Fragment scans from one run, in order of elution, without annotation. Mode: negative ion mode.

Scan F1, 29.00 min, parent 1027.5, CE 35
# mass|Height
1009.5|100.0
992.4|12.0
912.3|1.7
1005.1|1.3
982.8|1.2

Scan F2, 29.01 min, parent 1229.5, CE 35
# mass|Height
1131.6|100.0
804.5|66.7
1211.5|27.9
1113.5|23.5
821.4|21.9
1033.5|20.9
1114.5|15.9
935.4|11.6
534.3|7.1
786.5|6.7
1212.2|4.1
917.5|3.7
663.5|3.5
1202.6|3.2
919.1|3.1
769.5|3.1
1198.6|2.4
1213.1|1.9
586.5|1.9
1187.4|1.8
1150.2|1.8
901.4|1.8
1194.3|1.6
1096.7|1.6
1069.6|1.5
1164.4|1.4
1101.3|1.4
909.2|1.4

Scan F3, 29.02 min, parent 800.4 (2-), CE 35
# mass|Height
769.5|100.0
778.6|76.4
782.6|52.7
761.2|28.8
783.5|23.3
765.5|20.7
647.0|18.5
747.8|12.0
742.6|11.7
624.8|10.1
781.7|9.8
743.5|7.0
1354.6|6.8
690.3|5.3
733.9|5.3
1053.5|5.2
625.6|5.0
730.0|5.0
760.2|5.0
693.9|4.9
492.3|4.9
731.0|4.5
756.4|4.5
603.4|4.2
774.1|4.1
755.3|4.0
721.0|3.9
685.9|3.8

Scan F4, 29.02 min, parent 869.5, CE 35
# mass|Height
740.6|100.0
710.5|28.3
722.5|26.6
839.6|19.2
851.2|11.7
651.5|7.6
510.5|6.8
825.5|6.1
442.5|5.5
773.1|4.4
860.5|4.4
756.5|4.1
480.8|4.0
838.0|4.0
639.8|3.9
326.3|3.7
550.3|3.5
833.2|3.4
796.0|3.3
821.3|3.2
851.9|2.9
633.5|2.8
495.2|2.7
834.1|2.4
669.6|2.4
721.2|2.2
779.1|2.1
849.2|1.9

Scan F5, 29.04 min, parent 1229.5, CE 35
# mass|Height
1131.5|100.0
804.5|54.4
821.4|26.3
1211.5|24.4
1033.5|19.6
1114.4|16.9
935.4|13.7
1113.3|11.7
786.5|6.9
1212.7|5.9
663.4|5.8
534.3|4.7
918.4|2.8
919.4|2.5
936.2|2.4
1115.0|1.7
752.5|1.5
762.6|1.1

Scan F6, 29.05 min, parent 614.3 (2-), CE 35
# mass|Height
565.6|100.0
1149.6|15.5
1131.5|13.4
401.9|8.8
596.3|6.9
1150.7|5.5
1132.4|4.9
556.9|4.1
604.6|3.7
595.2|2.8
579.5|2.5
804.4|2.2
467.9|2.1
1113.7|1.8
821.6|1.6
569.6|1.3
516.4|1.2
535.9|1.1
410.3|1.0

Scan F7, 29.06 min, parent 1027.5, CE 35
# mass|Height
1009.5|100.0
992.4|11.3
990.2|1.1
912.6|1.0

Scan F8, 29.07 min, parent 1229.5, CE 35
# mass|Height
1131.5|100.0
1132.5|78.6
804.5|71.7
805.5|34.7
821.5|22.1
1114.6|21.2
1211.5|20.2
935.5|18.2
1033.5|17.7
1115.5|14.7
1212.6|11.5
936.6|11.4
1034.6|11.2
822.6|8.5
1113.4|7.3
534.3|6.9
1213.7|5.8
769.4|5.3
786.4|4.5
1016.4|4.1
663.3|3.8
1207.6|3.4
1084.5|3.1
919.5|3.1
917.6|2.6
787.4|2.6
1081.6|2.1
702.3|2.0

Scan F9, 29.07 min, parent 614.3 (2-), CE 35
# mass|Height
565.6|100.0
1149.5|11.1
1131.5|10.3
1132.5|9.4
1150.6|9.4
566.5|6.3
596.5|5.5
402.0|5.1
597.3|4.1
605.8|3.5
579.6|2.7
516.5|2.6
556.7|2.5
410.9|1.5
467.8|1.5
1133.6|1.2
557.5|1.2
534.1|1.1
567.2|1.1
821.6|1.1

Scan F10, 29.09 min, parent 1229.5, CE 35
# mass|Height
1131.5|100.0
804.4|54.9
1113.6|24.6
1033.5|20.9
1114.6|18.1
821.5|17.0
935.5|14.2
1211.4|10.1
901.5|8.8
786.4|7.8
1212.5|4.8
663.4|3.5
919.5|3.2
1187.5|2.6
918.5|2.1
803.3|2.1
534.4|1.7
645.5|1.7
1185.8|1.6
1198.8|1.6
631.4|1.5
1092.5|1.4
768.6|1.4
1095.4|1.4
649.5|1.3
1210.7|1.2
1193.0|1.0

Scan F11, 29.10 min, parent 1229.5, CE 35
# mass|Height
1132.6|100.0
1131.5|79.1
804.5|65.7
805.5|43.2
1114.6|41.6
1211.6|23.4
935.7|22.5
1034.5|21.0
1033.5|20.9
1212.5|18.4
821.5|16.9
822.4|14.9
1115.6|11.7
1113.4|10.9
936.7|10.3
786.4|7.3
1016.5|5.0
1187.6|4.8
534.3|4.7
663.3|4.3
787.2|4.2
1213.5|4.1
1193.8|3.8
919.7|3.8
920.5|3.3
1196.7|3.0
1186.6|2.9
918.7|2.8

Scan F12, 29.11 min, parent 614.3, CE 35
# mass|Height
565.5|100.0
401.7|7.9
596.3|4.6
556.6|2.4
402.5|2.0
534.5|2.0
467.3|1.7
500.0|1.6
507.4|1.5
584.5|1.4
309.2|1.2
579.6|1.2
484.5|1.2
526.5|1.1
552.3|1.1

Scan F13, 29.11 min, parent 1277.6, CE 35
# mass|Height
1259.6|100.0
1109.6|64.5
729.4|50.4
894.6|36.8
1122.5|35.7
529.5|21.5
911.5|14.3
1241.6|14.2
1238.6|10.4
1256.5|10.2
1215.7|9.7
1140.9|9.7
1255.4|9.6
912.5|8.8
675.3|8.8
850.5|7.9
1253.3|7.9
1033.4|6.4
492.5|6.1
618.4|5.7
1078.6|5.6
574.5|5.3
477.4|4.8
1262.4|4.7
470.6|4.7
916.0|4.5
1045.4|4.2
1254.6|4.0

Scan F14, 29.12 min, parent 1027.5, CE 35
# mass|Height
1009.6|100.0
1013.8|12.4
983.6|11.6
992.5|10.3
1010.6|6.5
991.4|5.1
519.0|3.2
639.9|2.0
603.5|2.0
835.3|1.8
964.3|1.6
683.4|1.5
912.4|1.5
990.2|1.2
963.6|1.2

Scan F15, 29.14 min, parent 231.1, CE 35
# mass|Height
187.1|100.0

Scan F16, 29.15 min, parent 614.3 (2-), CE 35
# mass|Height
565.5|100.0
1149.6|12.3
1131.5|11.0
1150.6|9.0
1132.7|7.5
556.4|4.0
401.9|3.8
557.2|3.6
596.3|2.9
595.5|2.9
516.1|2.5
570.5|2.2
821.5|1.8
309.4|1.6
552.2|1.5
953.5|1.3
592.6|1.3
804.7|1.2
410.8|1.1
536.6|1.1
326.4|1.0
605.2|1.0

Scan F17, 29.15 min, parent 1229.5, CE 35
# mass|Height
1131.6|100.0
804.4|50.2
1132.6|37.4
805.4|26.5
1114.5|20.4
1211.6|18.5
821.5|17.7
1033.5|16.3
1115.4|12.6
1212.5|11.5
1113.5|11.4
935.5|10.7
1034.4|9.9
534.3|6.0
822.5|5.6
786.4|4.9
663.4|4.3
936.4|3.8
919.9|3.2
919.0|3.0
1213.7|2.8
586.3|2.7
1190.1|2.6
787.6|2.5
768.8|2.5
1102.4|2.3
1101.7|2.2
751.3|2.2

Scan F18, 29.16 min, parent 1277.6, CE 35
# mass|Height
1259.5|100.0
729.4|53.3
1109.6|44.8
1215.8|15.4
894.6|15.2
1078.5|12.2
1140.7|11.3
675.4|10.9
850.5|10.9
912.6|9.3
1262.6|8.0
1260.2|7.2
1122.3|6.9
382.4|6.6
911.5|6.0
711.6|5.9
618.4|5.9
743.7|4.8
1254.9|3.0
592.2|3.0
1091.3|2.8
1099.6|2.4
1130.5|2.1
1256.1|1.9
832.2|1.9
972.5|1.8
1228.6|1.7
1160.9|1.6

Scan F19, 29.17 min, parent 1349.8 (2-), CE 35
# mass|Height
1327.6|100.0
1312.6|66.1
1334.5|50.9
1325.6|22.3
1318.8|17.5
1303.8|11.1
1318.2|9.3
1224.7|6.5
1247.0|6.0
1331.6|4.7
1310.0|2.7
636.6|2.6
1216.3|2.2
1261.2|2.2
1225.4|1.9
1068.3|1.8
1239.0|1.6
753.8|1.3
1975.2|1.1
780.0|1.1
1316.8|1.0

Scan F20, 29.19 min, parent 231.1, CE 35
# mass|Height
187.1|100.0

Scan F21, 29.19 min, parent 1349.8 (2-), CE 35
# mass|Height
1327.9|100.0
1312.5|90.3
1327.3|81.0
1318.5|60.9
1334.2|54.3
1334.9|44.0
1325.6|33.8
1225.0|30.9
1303.8|30.2
1247.1|25.2
1332.1|7.8
1316.3|6.8
1237.7|4.9
979.3|4.9
1216.1|4.2
1199.1|3.6
1276.4|3.1
1230.2|3.1
1264.9|2.3
1081.8|2.3
1156.6|2.2
1313.5|2.2
1317.4|2.1
1309.3|2.0
1190.5|2.0
1335.8|2.0
1331.2|2.0
1301.8|1.9

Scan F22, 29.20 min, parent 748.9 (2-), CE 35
# mass|Height
731.1|100.0
724.9|61.1
730.3|46.9
740.1|41.1
725.5|25.4
732.2|12.4
734.3|11.5
722.2|9.1
702.4|8.9
1073.5|8.5
666.9|8.4
715.9|7.8
1172.6|7.4
1171.6|6.6
703.7|5.2
1091.5|5.2
717.7|4.6
646.3|3.9
728.2|3.9
585.5|3.8
620.5|3.8
718.9|3.7
777.5|3.4
560.8|3.4
708.9|3.3
534.3|3.2
759.2|3.1
719.5|3.1

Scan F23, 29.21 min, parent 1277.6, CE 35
# mass|Height
729.5|100.0
1259.6|84.4
1109.6|46.8
1246.6|31.9
1215.7|28.3
894.4|26.7
1241.5|23.2
1078.7|22.9
912.0|21.9
1140.5|19.6
1122.5|16.6
1091.6|13.1
1187.7|7.4
1142.7|7.0
1068.6|6.9
682.2|5.8
1034.4|5.7
1123.1|5.5
432.0|5.2
912.9|5.0
1207.7|4.8
972.7|4.6
823.6|4.5
1235.7|4.2
1130.6|4.1
614.5|4.1
850.8|3.9
782.5|3.7

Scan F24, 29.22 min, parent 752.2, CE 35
# mass|Height
734.3|100.0
733.5|20.8
670.3|11.7
716.3|10.5
688.3|9.8
685.6|9.0
569.2|6.6
704.1|5.4
458.3|5.1
726.1|4.8
722.3|4.5
706.7|4.1
742.4|3.5
483.4|3.4
610.3|3.1
587.1|2.7
501.4|2.6
698.2|2.5
743.3|2.4
622.5|2.3
260.8|2.3
708.9|2.2
571.3|2.2
637.2|2.1
379.5|1.9
547.0|1.8
380.2|1.6
403.5|1.6

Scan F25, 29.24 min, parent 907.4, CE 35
# mass|Height
889.4|100.0
872.4|19.6
862.5|9.0
863.5|6.9
792.5|5.3
890.3|3.4
818.5|2.4
845.6|1.9
714.0|1.7
871.3|1.6
876.3|1.3
885.4|1.2
802.5|1.1
859.3|1.0
784.3|1.0

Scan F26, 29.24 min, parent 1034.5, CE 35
# mass|Height
1016.3|100.0
888.6|90.2
880.5|74.8
550.3|65.5
1019.7|53.8
396.2|37.6
710.3|36.2
411.4|30.6
675.4|26.0
526.3|23.8
809.6|22.4
1017.0|19.9
412.4|19.7
510.6|19.3
1013.6|18.7
639.3|18.7
1003.5|14.2
973.6|14.1
554.6|13.4
713.3|11.5
376.4|10.3
862.4|10.0
686.2|9.8
338.1|9.5
830.4|9.1
734.6|8.9
540.5|8.7
654.3|8.3

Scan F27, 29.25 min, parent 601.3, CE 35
# mass|Height
583.3|100.0
472.4|46.8
454.3|46.8
584.3|24.7
339.4|10.1
557.3|8.6
357.3|8.4
566.3|7.3
455.2|5.1
592.0|3.7
485.4|3.6
575.3|3.3
578.8|3.2
556.3|3.2
358.3|2.8
565.1|2.8
471.3|2.6
383.0|2.1
481.9|2.0
355.2|2.0
340.3|1.9
585.5|1.8
406.2|1.8
226.0|1.7
268.1|1.6
571.7|1.6
559.7|1.5
227.1|1.5

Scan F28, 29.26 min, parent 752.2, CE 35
# mass|Height
734.4|100.0
716.3|10.6
670.3|8.4
688.3|8.2
722.3|6.6
704.7|5.2
730.2|4.2
626.5|3.7
569.2|3.1
733.7|2.8
693.6|2.0
727.9|1.8
637.2|1.8
644.3|1.7
501.5|1.6
736.2|1.6
458.2|1.5
698.8|1.3
421.2|1.2
732.0|1.2
379.2|1.1
488.3|1.0
601.6|1.0
687.0|1.0

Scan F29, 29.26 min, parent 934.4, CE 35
# mass|Height
890.5|100.0
687.4|97.8
916.4|89.3
558.2|40.3
669.5|23.7
886.5|21.4
898.5|21.0
643.3|19.8
872.5|18.9
904.5|15.6
887.8|10.0
715.4|9.7
532.2|9.3
902.1|8.8
514.3|8.7
759.4|7.9
705.4|6.6
615.1|6.5
639.5|6.2
907.0|5.4
894.4|4.9
383.1|4.5
600.6|4.3
657.0|4.3
591.5|4.2
337.0|4.1
555.1|3.7
367.3|3.7

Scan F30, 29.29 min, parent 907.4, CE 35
# mass|Height
889.4|100.0
872.4|19.1
890.5|3.3
862.5|2.2
792.3|2.0
863.5|1.9
871.4|1.8
802.4|1.4
876.0|1.1
784.2|1.1
885.6|1.0

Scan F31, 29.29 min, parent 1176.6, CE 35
# mass|Height
1158.6|100.0
1029.5|38.7
1159.6|21.7
1158.0|18.6
1047.6|18.4
1141.6|17.2
1011.4|7.5
1030.5|3.7
559.4|3.3
932.4|2.9
1140.5|1.7
942.4|1.7
1096.8|1.7
1151.6|1.7
1146.0|1.3
598.3|1.2
995.6|1.1

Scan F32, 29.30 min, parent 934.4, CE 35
# mass|Height
890.5|100.0
687.4|78.2
558.4|57.6
916.6|49.5
643.2|24.6
669.4|21.8
816.9|18.8
904.5|14.2
342.2|13.2
854.4|11.2
872.6|10.9
625.3|9.4
886.3|8.7
925.7|7.9
912.4|5.9
870.3|5.3
652.6|5.3
705.3|5.2
660.6|5.2
409.3|5.1
713.5|5.1
383.1|4.9
761.0|4.8
403.6|4.5
751.4|4.5
915.9|4.4
613.2|4.4
688.3|4.3

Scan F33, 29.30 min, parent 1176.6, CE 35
# mass|Height
1158.6|100.0
1159.6|81.1
1047.5|27.5
1029.6|24.4
1030.6|23.4
1141.5|19.7
1160.6|13.6
1142.6|12.1
1048.6|11.9
1011.6|8.0
1012.6|6.4
598.3|3.7
915.5|2.6
932.6|2.2
968.8|2.1
1119.0|1.9
560.2|1.6
914.7|1.5
967.6|1.5
697.7|1.4
672.2|1.2
1096.9|1.1
802.5|1.1
470.4|1.1
1105.8|1.1
436.3|1.1
451.3|1.0

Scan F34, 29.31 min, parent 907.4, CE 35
# mass|Height
890.4|100.0
889.4|44.3
873.5|14.1
872.5|7.5
891.4|4.2
863.6|3.0
793.5|2.6
792.4|2.0
862.7|1.7
860.6|1.5
855.5|1.2
864.6|1.1
616.0|1.0

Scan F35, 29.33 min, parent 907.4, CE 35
# mass|Height
889.4|100.0
872.4|17.4
862.5|5.9
792.5|4.8
863.5|2.9
890.5|2.1
871.6|1.7
802.4|1.2
859.3|1.1
885.5|1.1

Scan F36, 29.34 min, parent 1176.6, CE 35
# mass|Height
1158.5|100.0
1029.6|27.2
1047.6|24.6
1159.6|17.3
1141.6|16.0
1011.5|4.9
1114.6|3.6
1145.3|3.3
469.3|2.8
1140.4|2.7
932.6|2.0
1134.9|1.8
1131.7|1.8
559.4|1.5
598.1|1.5
392.6|1.4
1126.7|1.1
1161.1|1.1

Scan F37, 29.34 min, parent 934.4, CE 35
# mass|Height
890.4|100.0
687.4|97.9
916.4|90.2
558.4|50.9
669.4|19.8
514.4|18.7
872.7|14.0
643.4|12.8
904.4|10.8
298.0|10.5
917.7|10.5
746.5|7.9
860.7|7.8
576.6|7.8
705.6|7.1
540.4|6.8
668.7|6.5
625.3|6.0
868.3|5.8
905.2|4.9
886.6|4.8
785.5|4.7
707.5|4.1
657.7|4.0
691.5|3.9
528.4|3.6
857.8|3.4
702.5|3.3

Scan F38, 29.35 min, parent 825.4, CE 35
# mass|Height
807.4|100.0
789.3|6.9
689.4|5.7
763.5|5.1
781.3|3.6
794.0|2.7
688.5|2.6
670.1|2.6
815.5|2.5
808.4|2.5
609.5|2.2
701.7|1.9
758.9|1.9
672.1|1.7
768.1|1.5
492.2|1.5
707.3|1.4
795.1|1.1
652.4|1.1
671.0|1.1

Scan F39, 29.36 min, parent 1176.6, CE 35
# mass|Height
1158.5|100.0
1159.6|67.4
1029.6|55.5
1047.5|29.1
1030.6|20.9
1141.7|20.6
1048.6|15.8
1160.6|10.9
1142.7|8.7
1012.3|7.3
1011.5|4.7
1102.7|3.6
598.4|3.2
1031.7|3.0
1053.1|2.4
1140.9|2.4
1009.6|2.2
599.3|2.2
801.6|2.0
978.8|2.0
1013.6|1.9
560.5|1.9
784.2|1.7
808.3|1.4
1134.0|1.4
1116.6|1.3
1132.5|1.3
559.3|1.3

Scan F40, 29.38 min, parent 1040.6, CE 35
# mass|Height
852.5|100.0
1022.6|97.7
1023.6|77.1
706.4|32.0
609.6|30.7
894.6|30.2
1021.9|10.2
835.5|10.2
1005.6|8.3
797.8|6.8
481.3|5.4
1009.6|5.0
834.4|4.9
741.6|4.9
1018.8|4.8
498.3|3.9
974.7|3.3
613.4|3.3
592.3|2.8
723.8|2.7
1004.6|2.5
1016.3|2.2
951.6|2.0
724.5|2.0
482.9|1.8
379.0|1.8
991.3|1.7
965.6|1.6

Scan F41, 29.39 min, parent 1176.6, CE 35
# mass|Height
1158.5|100.0
1029.6|49.9
1159.6|25.3
1047.5|22.5
1011.6|10.1
1141.8|9.7
1132.5|8.7
784.1|6.9
1141.1|6.8
1157.5|6.2
1131.5|4.0
1112.4|3.4
1030.9|3.3
1145.5|2.9
908.5|2.7
1127.7|2.7
469.3|2.6
967.3|2.6
461.4|2.2
559.3|2.0
993.8|2.0
934.3|1.9
886.8|1.7
828.3|1.5
354.4|1.4
510.3|1.3
1146.5|1.3
1035.8|1.2

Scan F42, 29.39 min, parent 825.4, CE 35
# mass|Height
807.4|100.0
794.5|5.8
763.3|5.5
808.1|4.5
801.3|4.0
767.8|3.8
689.2|3.7
671.6|3.4
789.5|3.3
688.0|3.1
702.4|2.9
606.3|2.4
609.4|2.3
815.4|2.2
687.1|2.0
492.2|2.0
791.3|1.7
574.5|1.5
541.5|1.4
707.3|1.2
661.5|1.2

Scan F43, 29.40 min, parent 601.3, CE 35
# mass|Height
583.3|100.0
454.3|54.2
472.3|46.2
584.4|21.4
339.3|12.1
554.6|5.1
436.3|5.1
567.5|5.0
516.3|4.9
557.4|4.5
286.5|4.2
357.4|4.0
512.6|3.8
566.4|3.8
571.6|3.6
496.5|3.6
455.3|3.5
556.6|2.8
358.3|2.7
485.5|2.4
327.1|2.3
382.6|2.3
544.2|2.2
340.3|1.9
515.4|1.8
277.3|1.8
592.1|1.6
446.9|1.6

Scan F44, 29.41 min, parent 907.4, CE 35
# mass|Height
890.4|100.0
889.4|18.2
873.4|17.5
864.4|6.6
863.5|6.2
872.3|5.1
886.0|3.7
891.6|3.4
834.3|2.0
758.5|1.7
846.5|1.7
842.5|1.7
793.4|1.7
776.3|1.6
763.6|1.5
635.5|1.2
750.0|1.2
832.6|1.2
853.6|1.2
809.4|1.2
802.4|1.2
558.4|1.2
819.3|1.1

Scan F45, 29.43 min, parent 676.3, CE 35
# mass|Height
658.3|100.0
641.4|25.6
659.3|9.8
614.2|9.5
597.4|4.8
657.7|4.6
640.2|4.4
561.3|4.1
529.2|3.7
666.7|2.5
632.1|2.4
547.2|2.0
623.4|2.0
346.2|1.8
512.2|1.7
485.3|1.7
629.8|1.4
652.8|1.2

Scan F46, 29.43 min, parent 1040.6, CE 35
# mass|Height
1022.4|100.0
852.5|96.6
1023.6|70.1
894.6|38.4
609.5|26.9
706.7|18.6
1005.7|18.4
741.7|10.5
779.4|9.0
797.7|6.6
706.1|6.4
834.6|5.7
835.7|5.3
1002.4|4.6
1019.9|4.2
994.8|3.6
595.5|3.4
368.4|3.1
801.5|3.1
950.2|2.8
870.4|2.6
736.8|2.2
566.2|1.7
979.6|1.7
1004.2|1.6
885.7|1.5
978.6|1.5
812.7|1.5

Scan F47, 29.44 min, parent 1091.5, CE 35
# mass|Height
1016.5|100.0
550.3|74.0
1074.2|64.1
937.6|43.2
1073.3|37.6
889.4|26.0
396.5|25.8
526.4|22.9
395.5|19.9
767.6|18.8
356.2|18.4
469.3|17.9
862.5|16.3
934.0|16.2
735.5|16.1
411.4|15.8
1046.4|15.6
960.4|13.9
706.8|13.4
988.5|12.8
907.6|12.6
623.4|12.4
875.7|12.1
852.6|11.7
597.5|11.7
734.6|11.5
888.7|11.4
394.3|11.3

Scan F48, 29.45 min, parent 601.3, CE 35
# mass|Height
583.3|100.0
454.3|72.0
472.4|53.7
584.4|28.2
339.3|18.5
436.3|12.8
357.3|10.5
566.4|10.2
556.8|8.1
486.1|7.3
592.2|7.0
539.4|6.6
471.8|5.3
591.4|3.4
429.3|3.1
501.2|2.9
557.6|2.8
578.8|2.7
318.4|2.6
517.3|2.5
540.4|2.3
300.6|2.2
321.1|1.9
358.4|1.7
555.3|1.6
455.3|1.6
533.0|1.6
542.7|1.6

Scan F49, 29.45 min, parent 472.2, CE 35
# mass|Height
454.3|100.0
357.3|33.4
339.3|25.1
455.4|12.7
340.4|7.7
428.3|6.0
436.2|5.8
432.2|2.2
437.4|2.1
442.3|2.0
321.4|1.9
427.4|1.3
411.3|1.1

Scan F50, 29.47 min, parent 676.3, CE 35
# mass|Height
658.3|100.0
641.4|33.6
614.4|16.9
659.3|11.9
640.4|9.2
529.3|6.9
561.5|6.9
346.4|2.9
623.3|2.9
512.5|2.7
547.3|2.4
485.3|2.3
667.1|1.8
597.4|1.7
511.2|1.6
632.4|1.6
596.3|1.5
468.3|1.1

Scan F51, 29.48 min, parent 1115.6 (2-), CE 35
# mass|Height
1058.4|100.0
1097.9|84.5
1972.0|68.7
985.4|63.4
1098.7|60.7
1970.9|46.2
1095.0|41.5
1085.4|33.6
1515.9|30.5
937.0|27.6
1086.1|27.4
697.5|24.9
1050.0|20.9
989.3|18.1
1516.9|17.3
980.1|14.3
679.5|12.7
799.2|12.7
1059.3|12.4
1037.9|11.9
857.0|10.8
925.4|10.8
1875.2|10.5
1955.0|9.0
847.6|8.0
1874.0|7.9
992.6|7.8
1973.0|6.9

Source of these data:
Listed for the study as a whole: food metagenome, blank sample
MS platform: LTQ-FT (Thermo Fisher Scientific)
Sample: food: Pork hum; organism: food metagenome
Dataset: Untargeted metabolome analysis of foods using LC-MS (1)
